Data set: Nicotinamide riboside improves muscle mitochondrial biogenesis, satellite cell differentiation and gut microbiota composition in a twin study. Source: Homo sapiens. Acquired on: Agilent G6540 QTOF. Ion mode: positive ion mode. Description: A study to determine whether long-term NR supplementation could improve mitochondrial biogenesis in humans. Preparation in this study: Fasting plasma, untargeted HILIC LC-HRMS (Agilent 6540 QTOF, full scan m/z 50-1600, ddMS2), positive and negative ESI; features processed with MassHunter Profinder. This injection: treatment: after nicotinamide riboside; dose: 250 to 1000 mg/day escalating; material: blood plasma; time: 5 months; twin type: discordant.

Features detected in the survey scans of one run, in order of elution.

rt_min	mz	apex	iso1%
1.51	999.654	4.6e2	-
1.52	480.308	1.2e3	-
1.52	504.308	1.1e3	-
1.52	172.097	5.9e2	-
1.52	557.449	5.6e2	-
1.52	834.605	5.1e2	-
1.52	136.050	4.7e2	-
1.52	641.319	4.4e2	-
1.53	504.341	1.4e3	35
1.53	229.199	5.1e2	-
1.53	632.184	4.6e2	-
1.53	178.160	4.3e2	-
1.53	150.126	4.3e2	-
1.53	283.179	4.2e2	-
1.53	781.556	4.0e2	-
1.54	154.061	1.6e3	-
1.54	492.309	1.5e3	45
1.54	351.263	8.3e2	-
1.54	199.128	8.3e2	-
1.54	267.170	7.7e2	-
1.54	111.091	6.0e2	-
1.54	711.104	4.7e2	-
1.54	175.002	3.7e2	-
1.55	159.027	2.0e3	-
1.55	181.083	1.7e3	-
1.55	301.118	8.2e2	-
1.55	815.008	6.2e2	-
1.55	813.008	5.8e2	-
1.55	354.338	5.1e2	-
1.55	251.184	4.4e2	-
1.55	709.100	3.9e2	-
1.55	262.253	3.8e2	-
1.56	336.317	9.2e2	-
1.56	243.135	6.9e2	-
1.56	538.541	6.0e2	-
1.56	131.161	5.3e2	-
1.56	72.080	4.4e2	-
1.56	182.081	4.2e2	-
1.56	546.284	4.1e2	-
1.57	60.080	2.2e3	-
1.57	935.612	1.1e3	-
1.57	506.264	1.1e3	-
1.57	312.325	1.0e3	-
1.57	146.060	7.1e2	-
1.57	242.222	7.0e2	-
1.57	146.026	6.6e2	-
1.57	266.112	6.3e2	-
1.57	365.345	5.0e2	-
1.57	256.175	3.8e2	-
1.58	453.398	8.8e2	-
1.58	145.985	7.4e2	-
1.58	710.206	5.7e2	-
1.58	382.140	4.6e2	-
1.58	119.088	4.2e2	-
1.58	148.111	3.8e2	-
1.59	464.282	1.6e3	-
1.59	168.122	7.8e2	-
1.59	557.446	7.6e2	-
1.59	391.282	7.1e2	-
1.59	243.210	4.1e2	-
1.59	142.096	3.9e2	-
1.60	631.172	6.2e2	-
1.60	210.160	5.8e2	-
1.60	299.140	5.4e2	-
1.60	111.055	4.0e2	-
1.60	234.096	4.0e2	-
1.61	257.221	5.7e2	-
1.61	440.383	5.2e2	-
1.61	408.332	5.1e2	-
1.61	378.329	5.0e2	-
1.61	359.121	4.8e2	-
1.62	466.292	8.3e2	-
1.62	585.230	4.2e2	-
1.62	280.240	4.0e2	-
1.63	372.274	5.9e2	-
1.63	359.125	5.9e2	-
1.63	301.187	4.2e2	-
1.64	139.049	7.7e2	-
1.64	292.154	7.0e2	-
1.64	279.131	6.1e2	-
1.64	229.196	5.9e2	-
1.64	746.562	4.7e2	-
1.64	510.398	4.0e2	-
1.64	369.347	3.9e2	-
1.64	386.125	3.7e2	-
1.65	112.050	2.2e3	-
1.65	226.159	1.6e3	-
1.65	454.329	7.6e2	-
1.65	60.055	7.5e2	-
1.65	312.156	5.5e2	-
1.65	266.108	4.4e2	-
1.65	688.518	4.4e2	-
1.65	162.129	4.4e2	-
1.65	526.381	4.4e2	-
1.65	319.287	4.0e2	-
1.65	214.182	3.8e2	-
1.65	181.170	3.7e2	-
1.66	565.565	6.3e2	-
1.66	300.200	6.3e2	-
1.66	156.113	6.2e2	-
